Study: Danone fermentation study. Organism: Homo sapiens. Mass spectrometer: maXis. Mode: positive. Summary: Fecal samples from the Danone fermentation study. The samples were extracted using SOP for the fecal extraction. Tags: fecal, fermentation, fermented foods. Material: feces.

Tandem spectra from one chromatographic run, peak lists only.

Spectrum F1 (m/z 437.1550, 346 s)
139.0747	57
251.0724	61
264.1266	55
280.1746	59
296.0889	59
315.1254	54
323.2153	54
370.3863	54
435.2724	73
437.1552	999

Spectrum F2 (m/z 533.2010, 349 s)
105.0331	160
163.0751	153
197.0128	38
215.0228	37
362.1284	999
363.1304	98
364.1253	24
503.1372	256
504.1396	67
521.1437	25

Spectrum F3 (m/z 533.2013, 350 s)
105.0329	164
160.9896	26
163.0749	150
197.0115	31
215.0247	42
362.1280	999
363.1315	103
364.1256	25
503.1374	240
504.1375	50

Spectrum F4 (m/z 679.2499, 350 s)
337.1039	999
338.1086	181
339.1086	29
365.1358	515
366.1384	119
676.4014	24
676.9065	25

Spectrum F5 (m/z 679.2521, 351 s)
337.1040	999
338.1086	173
339.1115	32
365.1357	546
366.1393	114
676.4055	29

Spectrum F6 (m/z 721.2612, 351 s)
163.0748	249
164.0782	48
365.1355	999
366.1385	212
367.1355	21
379.0453	38
379.1144	526
380.1180	127
381.1075	37

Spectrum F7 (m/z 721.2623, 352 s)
163.0764	325
164.0789	24
365.1366	999
366.1392	256
367.1443	31
379.1151	482
380.1189	73
381.1146	34
717.9363	21

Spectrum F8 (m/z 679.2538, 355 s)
335.2195	28
337.1043	576
338.1082	90
365.1356	999
366.1392	233

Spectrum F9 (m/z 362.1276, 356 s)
105.0333	235
163.0752	999
164.0790	133
215.0231	33
362.1277	151

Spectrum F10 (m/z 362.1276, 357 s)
105.0334	252
106.0366	22
163.0750	999
164.0786	143
197.0117	21
215.0219	28
301.1116	33
362.1276	107

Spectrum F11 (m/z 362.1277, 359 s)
105.0335	244
163.0753	999
164.0788	137
215.0246	25
301.1110	44
362.1289	109

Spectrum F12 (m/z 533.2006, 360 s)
105.0333	107
163.0746	206
215.0231	42
301.1089	43
362.1281	999
363.1300	107
399.1112	76
503.1373	156
504.1403	44
521.1480	44

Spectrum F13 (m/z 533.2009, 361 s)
105.0334	98
163.0750	179
197.0120	41
215.0222	45
362.1280	999
363.1313	112
399.1108	82
503.1373	165
504.1407	52
521.1494	56

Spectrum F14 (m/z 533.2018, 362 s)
105.0330	147
163.0753	212
197.0116	50
301.1099	51
362.1277	999
363.1315	111
399.1115	114
503.1381	160
504.1420	47
521.1482	74

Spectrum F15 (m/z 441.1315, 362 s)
101.0705	218
105.0325	72
163.0751	999
164.0781	129
343.1386	38
423.3001	22
438.2967	28
438.7956	29

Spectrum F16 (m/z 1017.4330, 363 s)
163.0747	88
365.1362	142
553.2505	85
675.2856	999
676.2917	368
677.2877	138
1013.6080	250
1014.1086	361
1014.6108	213
1015.1160	108

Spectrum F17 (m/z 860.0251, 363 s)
89.0602	153
133.0867	89
144.0741	89
177.1108	86
265.1668	61
291.2318	58
857.0416	349
857.5393	257
858.0466	230
860.0180	999

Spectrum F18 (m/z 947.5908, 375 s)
177.1078	9
243.1251	13
524.2752	9
858.3589	9
861.4795	12
916.4144	9
943.6325	37
944.6381	33
945.8867	9
947.5933	999

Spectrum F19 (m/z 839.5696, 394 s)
89.0598	6
133.0856	13
501.2602	16
502.2642	5
818.5995	6
835.6165	36
836.6218	23
839.5712	999

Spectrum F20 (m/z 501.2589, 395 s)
89.0600	19
133.0885	27
215.0457	65
401.2021	42
415.1873	19
427.1825	38
445.1984	75
446.1911	24
498.3238	51
501.2585	999

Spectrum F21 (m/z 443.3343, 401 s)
389.1677	9
443.3344	999

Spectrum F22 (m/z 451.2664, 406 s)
85.0630	18
133.0849	33
159.1174	20
210.1137	28
351.2076	23
395.1987	30
435.3264	24
436.3764	22
449.2531	19
451.2666	999

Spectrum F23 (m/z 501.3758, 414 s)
227.0430	12
263.1694	11
493.3259	13
493.8611	12
498.2762	44
498.3603	35
498.4197	20
499.2915	18
499.3775	316
501.3761	999

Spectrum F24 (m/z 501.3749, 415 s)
80.0545	12
115.0760	16
117.0898	12
290.2132	12
409.1122	12
498.3130	18
498.4314	12
499.2678	14
499.3727	216
501.3760	999

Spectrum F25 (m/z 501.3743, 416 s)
115.0746	13
261.1095	14
263.1321	12
291.2190	12
324.1518	12
485.3242	13
498.3590	26
499.2935	14
499.3724	208
501.3760	999

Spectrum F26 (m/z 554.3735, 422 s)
117.0860	71
130.0620	54
158.8423	54
233.0744	75
244.1644	69
274.1779	58
337.1018	117
551.3568	116
551.8825	61
554.3762	999

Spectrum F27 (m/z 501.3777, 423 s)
140.1302	11
154.0841	16
232.1222	11
241.1888	12
412.4354	12
482.3926	18
484.3855	13
498.3663	16
499.3763	292
501.3761	999

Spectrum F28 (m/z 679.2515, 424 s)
337.1035	334
338.1121	112
339.1101	51
365.1348	752
366.1398	202
367.1393	53
369.2948	32
661.4564	26
676.4961	54
677.4806	999

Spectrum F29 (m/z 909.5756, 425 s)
87.0437	82
863.5640	126
905.5146	67
905.5593	81
905.9916	92
906.5203	104
906.6278	93
907.5053	63
907.5501	60
909.5785	999

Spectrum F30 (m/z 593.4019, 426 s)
393.3536	70
411.3631	84
412.3678	68
589.4300	97
590.3522	56
590.4325	750
590.8707	48
591.3165	83
591.4298	195
593.4058	999

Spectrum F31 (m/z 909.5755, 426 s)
184.0728	81
337.1136	89
565.3298	116
905.5088	185
905.6231	98
906.0004	133
906.6022	110
907.5422	166
907.5987	137
909.5753	999

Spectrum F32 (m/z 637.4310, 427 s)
144.0805	59
315.1777	51
325.1986	533
326.2003	89
337.1046	999
338.1099	144
633.4584	49
634.4603	343
635.4321	168
637.4302	875

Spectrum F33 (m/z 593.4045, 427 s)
101.0702	46
393.3548	131
411.3609	999
412.3656	388
413.3709	50
429.3738	107
590.4333	449
591.3126	77
591.4205	189
593.4008	712

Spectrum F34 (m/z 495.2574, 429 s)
89.0612	38
133.0882	45
177.1112	45
191.1812	49
283.1768	46
439.1971	77
440.1928	39
479.3900	139
493.3332	109
495.2553	999

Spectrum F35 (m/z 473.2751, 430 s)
139.0002	227
212.9962	144
231.0103	360
251.0468	756
307.1080	401
315.1411	277
363.1741	780
419.2316	819
420.2355	144
471.3372	999

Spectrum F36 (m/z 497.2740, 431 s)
133.0841	76
283.1736	56
315.1789	48
385.1477	80
441.2092	100
494.5631	201
495.2564	590
495.3280	76
495.5726	113
497.2731	999

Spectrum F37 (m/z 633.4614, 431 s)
240.1719	21
242.2886	29
307.2656	21
333.9754	38
337.1081	45
352.1203	23
411.2998	24
509.3635	23
631.4094	38
633.4570	999

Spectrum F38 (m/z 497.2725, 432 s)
101.0621	15
365.1943	16
385.1420	17
441.2095	123
442.2221	26
494.5689	69
495.2575	193
495.3304	17
495.5709	43
497.2725	999

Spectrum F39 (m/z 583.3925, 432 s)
117.0909	69
133.0794	52
186.1248	59
233.1733	54
365.1320	66
563.4385	48
568.4329	63
581.1994	56
581.4113	56
583.3972	999

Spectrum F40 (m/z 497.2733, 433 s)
365.1908	145
385.1457	61
393.1881	87
441.2082	132
442.2134	42
494.5611	138
495.2556	418
495.3464	122
495.5551	61
497.2735	999

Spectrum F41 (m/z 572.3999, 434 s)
117.0907	573
157.1038	281
175.1333	457
186.1236	999
233.1767	175
261.1077	357
291.2234	189
337.1042	861
447.2892	175
569.3786	340

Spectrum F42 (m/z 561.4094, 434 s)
101.0978	63
117.0919	307
133.0914	80
137.1088	215
146.1123	160
166.1249	69
175.1324	274
233.1814	72
545.3964	74
559.3763	999

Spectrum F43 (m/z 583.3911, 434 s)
117.0864	44
175.1285	43
186.1215	96
192.8796	39
233.1713	39
580.3958	39
581.3007	66
581.3716	43
581.4127	65
583.3944	999

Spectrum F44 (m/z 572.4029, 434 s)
117.0925	999
157.1035	299
175.1364	206
186.1204	318
215.1433	227
244.1671	244
261.1084	210
273.1861	212
337.1027	216
365.1355	348

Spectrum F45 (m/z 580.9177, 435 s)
117.0928	999
175.1278	319
186.1215	333
215.1422	398
244.1708	652
277.2232	253
302.2156	297
365.1487	246
563.3766	253
579.3491	449

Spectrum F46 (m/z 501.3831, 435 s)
97.1004	50
109.0858	50
234.0903	67
307.2592	90
395.3866	55
481.3590	85
483.3680	102
498.2849	110
498.3535	60
499.3777	999

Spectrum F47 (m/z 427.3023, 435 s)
99.1103	40
149.1310	39
157.1030	81
158.1485	60
203.1035	37
289.2043	40
297.1959	37
389.3136	48
425.2930	65
427.3028	999

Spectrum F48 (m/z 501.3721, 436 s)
123.1170	25
307.2596	23
361.3851	26
386.1597	33
442.2187	35
498.2782	237
498.3611	63
499.2915	69
499.3784	459
501.3749	999

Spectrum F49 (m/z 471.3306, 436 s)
89.0187	62
109.1055	58
251.0512	68
307.1077	98
314.2919	52
316.3091	54
427.3292	54
468.3545	58
469.3130	161
471.3274	999

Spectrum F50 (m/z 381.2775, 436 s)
81.0713	145
83.0867	80
125.0784	97
140.0713	60
362.1196	74
363.1266	91
366.3003	85
379.2566	88
379.3218	60
381.2737	999

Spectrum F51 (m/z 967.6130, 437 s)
87.0427	85
273.2095	65
497.2691	68
498.2839	67
921.6153	76
922.6276	65
963.6764	159
965.5783	78
965.6534	222
967.6252	999

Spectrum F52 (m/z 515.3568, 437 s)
135.0486	84
137.1105	42
179.1140	44
259.1923	46
371.2563	50
397.2762	76
439.2758	44
512.3570	47
513.3544	315
515.3575	999

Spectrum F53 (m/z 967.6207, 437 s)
87.0425	144
499.3747	62
500.3826	73
809.2455	66
921.6146	112
963.6511	67
964.6772	78
965.0579	70
965.6560	85
967.6194	999

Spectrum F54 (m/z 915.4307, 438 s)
179.0681	51
259.0351	51
315.0967	74
471.1807	32
527.2417	44
545.2499	51
601.3108	999
602.3158	293
603.3190	51
789.9910	35

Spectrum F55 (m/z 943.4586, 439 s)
259.0352	59
315.0972	102
471.1724	24
481.2780	46
499.2524	48
527.2327	40
545.2502	42
601.3113	999
602.3159	255
603.3168	55

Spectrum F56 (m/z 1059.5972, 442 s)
179.0693	30
315.0973	120
471.1707	31
499.2473	21
527.2363	64
545.2491	29
601.2061	23
601.3116	999
602.3166	279
603.3177	72

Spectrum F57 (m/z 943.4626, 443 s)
259.0316	51
315.0980	117
483.3803	31
499.2455	30
527.2419	42
545.2458	29
601.1851	20
601.3114	999
602.3138	269
603.3193	63

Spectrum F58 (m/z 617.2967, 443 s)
133.0864	111
365.1339	84
438.3011	80
481.2551	88
561.2512	187
599.4290	96
614.4177	92
615.3982	115
615.4418	96
617.3000	999

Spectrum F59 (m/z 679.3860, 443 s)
101.0706	209
180.9837	57
262.9991	94
337.1041	561
338.1061	126
365.1358	999
366.1388	400
579.3274	251
580.3253	71
677.4684	81

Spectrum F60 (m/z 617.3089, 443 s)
269.1378	85
323.0890	92
401.2870	95
431.1072	109
487.1689	131
505.1826	92
561.2404	88
614.4359	132
615.4231	212
617.2998	999

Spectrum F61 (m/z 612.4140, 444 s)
117.0897	193
180.9887	128
302.2054	106
349.1666	108
365.1367	91
608.8741	111
609.3210	159
609.9388	170
610.3886	100
612.4103	999

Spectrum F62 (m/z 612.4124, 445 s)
117.0900	74
180.9918	59
233.1670	46
411.3636	41
417.2405	42
582.8888	50
583.3961	40
609.4091	42
609.9481	57
612.4123	999

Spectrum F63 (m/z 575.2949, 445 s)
180.9890	433
216.9906	247
234.9981	403
261.1113	224
262.9955	999
319.0572	209
337.1063	237
365.1329	252
449.1895	382
575.2961	201

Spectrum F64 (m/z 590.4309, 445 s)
99.0788	403
108.0866	379
117.0907	975
137.1081	327
175.1333	701
221.0770	255
233.1737	999
397.2201	255
587.3958	250
587.4314	245

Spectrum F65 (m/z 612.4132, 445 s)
117.0902	56
155.0677	46
177.1116	53
259.0401	55
269.1359	76
273.1827	49
595.3044	53
610.3583	55
610.4387	117
612.4149	999

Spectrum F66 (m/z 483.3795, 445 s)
135.0465	63
142.9435	77
445.3758	79
466.4038	69
480.3459	51
480.5511	77
481.1971	51
481.2755	353
481.3579	413
483.3821	999

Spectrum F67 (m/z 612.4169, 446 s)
175.1353	40
186.1273	58
215.1485	66
315.0909	46
505.3423	56
609.3526	56
609.4060	75
609.9153	36
610.4429	38
612.4154	999

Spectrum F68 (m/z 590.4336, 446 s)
108.0831	220
117.0897	999
137.1069	336
146.1124	179
175.1317	584
233.1738	399
324.1573	176
379.2051	240
587.3638	297
587.4525	228

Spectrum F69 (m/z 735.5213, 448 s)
81.0402	48
89.0599	56
101.0981	52
135.0807	47
337.1052	47
393.7274	51
731.5146	68
732.4874	55
733.4549	49
735.5278	999

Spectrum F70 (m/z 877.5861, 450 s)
89.0573	28
133.0857	29
231.1204	39
309.2804	32
310.2834	39
873.5756	40
873.6211	64
874.5327	29
875.5847	54
877.5853	999

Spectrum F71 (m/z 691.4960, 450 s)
279.2000	48
337.1107	41
437.2557	61
639.3575	50
670.5294	40
688.4129	52
688.4943	51
689.4239	72
689.4579	105
691.4973	999

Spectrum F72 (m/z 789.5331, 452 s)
309.2757	34
310.2832	54
337.1078	31
365.1379	29
551.3250	44
552.3226	21
785.5737	29
786.5749	22
787.4644	24
789.5328	999

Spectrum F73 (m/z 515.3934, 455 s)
131.0865	18
202.0313	20
202.1560	20
256.2482	21
309.2797	25
417.2802	21
512.2341	18
513.3149	63
513.3572	138
515.3922	999

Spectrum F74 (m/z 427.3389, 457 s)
91.0569	23
97.0651	24
109.0998	38
185.1349	44
207.1046	26
287.2008	25
388.8635	35
425.2976	29
425.3701	24
427.3393	999

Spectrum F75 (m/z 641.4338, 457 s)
117.0905	87
186.1224	61
244.1658	65
273.1920	65
325.2003	294
326.2021	65
337.1064	152
638.9739	106
639.4634	54
641.4362	999

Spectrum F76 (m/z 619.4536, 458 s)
87.0455	328
115.0750	347
117.0895	999
175.1330	690
233.1761	262
262.1939	228
616.4366	431
617.3138	275
617.4039	253
617.4405	371

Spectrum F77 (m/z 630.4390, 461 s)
81.0331	366
117.0908	999
157.1026	353
186.1259	483
233.1717	413
244.1660	266
447.2863	253
505.3337	293
619.4003	413
620.4017	200

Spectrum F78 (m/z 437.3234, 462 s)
151.0764	35
186.2333	59
187.1443	56
197.8999	44
300.2185	47
300.2675	35
321.0718	47
435.3619	49
435.3953	46
437.3217	999

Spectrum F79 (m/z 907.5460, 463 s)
337.1069	50
415.1750	51
483.3764	58
534.3759	65
596.3178	49
902.5079	42
903.5892	72
904.5993	49
905.5529	48
907.5522	999

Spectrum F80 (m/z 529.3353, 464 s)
151.0750	370
195.0663	213
223.0604	253
251.0528	999
269.0658	542
325.1239	617
353.1920	265
381.1939	268
455.2551	188
526.3882	194

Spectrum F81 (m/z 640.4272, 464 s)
115.0726	164
325.1971	446
326.1935	107
337.1039	518
338.1123	127
637.4436	130
637.9521	107
638.3921	111
638.4592	138
640.4302	999

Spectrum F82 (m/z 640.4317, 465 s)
157.1053	92
301.1024	98
302.2149	113
325.2026	428
337.1029	350
338.1103	98
447.2853	81
591.3824	113
637.9510	113
640.4268	999

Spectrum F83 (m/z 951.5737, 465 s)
181.1205	42
268.8211	35
275.1941	36
307.1544	41
483.3903	45
533.3738	55
591.3142	41
893.4849	37
949.5699	37
951.5768	999

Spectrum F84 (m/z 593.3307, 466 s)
101.0545	52
133.0862	54
159.1212	63
310.3142	76
391.2080	62
395.4413	64
537.2723	100
590.4001	119
591.4222	91
593.3295	999

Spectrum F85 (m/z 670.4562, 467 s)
117.0910	188
215.1466	128
325.2073	153
365.1367	253
667.4598	173
667.5054	275
667.8762	117
667.9791	200
668.5015	215
670.4553	999

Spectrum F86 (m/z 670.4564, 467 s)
81.0275	54
117.0878	132
325.2027	90
327.2132	50
555.3049	59
667.5159	174
667.9747	122
668.4021	70
668.4839	190
670.4578	999

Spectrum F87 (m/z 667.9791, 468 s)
117.0905	674
175.1292	472
325.1957	728
337.1080	344
357.2647	344
365.1335	719
665.3734	389
665.4401	999
666.4493	812
667.9750	551

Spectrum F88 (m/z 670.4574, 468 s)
186.1212	50
291.2057	39
325.2009	98
365.1355	86
366.1417	36
659.9600	38
667.5140	193
667.9785	102
668.5130	155
670.4574	999

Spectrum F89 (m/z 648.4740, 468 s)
115.0758	62
117.0904	186
157.1213	44
175.1346	293
233.1741	197
291.2150	45
337.0549	73
337.1046	999
338.1077	214
645.4265	67

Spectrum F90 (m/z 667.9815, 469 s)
117.0921	560
186.1234	476
233.1771	223
244.1654	391
325.1969	274
365.1386	278
659.4739	348
665.4410	999
666.4409	413
667.9855	289

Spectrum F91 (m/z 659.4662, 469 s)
99.0763	215
101.0958	302
117.0902	979
175.1359	999
186.1239	801
233.1728	593
244.1570	416
505.3389	245
643.4565	225
657.4795	265

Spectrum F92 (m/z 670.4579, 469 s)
117.0920	98
186.1253	65
233.1722	74
365.1350	87
505.3403	36
667.4446	51
667.5187	108
667.9863	116
668.4835	108
670.4590	999

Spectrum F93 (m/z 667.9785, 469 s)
117.0906	445
175.1265	312
186.1234	386
215.1458	367
273.1841	382
325.1989	234
487.3176	258
665.4386	999
666.4448	644
667.9868	746

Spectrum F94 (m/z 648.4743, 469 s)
99.0780	77
108.0856	80
117.0914	277
137.1026	67
175.1323	248
176.1387	49
204.1521	89
233.1747	220
337.1053	999
338.1099	170

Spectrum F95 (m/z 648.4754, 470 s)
108.0858	121
117.0905	480
137.1069	114
146.1116	124
175.1332	293
204.1528	104
233.1754	143
337.1048	999
338.1101	107
645.4832	88

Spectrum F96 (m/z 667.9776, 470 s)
81.0317	276
117.0885	254
175.1269	292
186.1303	289
244.1638	487
273.1912	324
365.1300	239
665.4376	864
666.4363	408
667.9772	999

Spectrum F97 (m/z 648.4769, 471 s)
108.0840	70
117.0900	552
137.1076	70
175.1328	437
204.1532	219
233.1731	189
291.2146	138
337.1034	999
338.1061	128
645.4941	77

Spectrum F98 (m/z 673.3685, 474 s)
407.2038	110
422.2124	33
488.1790	32
617.3077	43
669.9493	155
670.4579	999
670.9585	829
671.0430	34
671.4613	378
673.3648	596

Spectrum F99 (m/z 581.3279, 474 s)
87.0429	124
99.1230	99
129.0901	96
173.0148	109
221.1428	117
223.0349	84
255.1450	94
578.4034	172
579.3555	119
581.3285	999

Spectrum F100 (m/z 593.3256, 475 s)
117.0930	55
133.0871	80
155.1062	57
199.1364	77
310.3098	87
537.2672	92
590.3994	103
590.5796	53
591.3905	97
593.3282	999
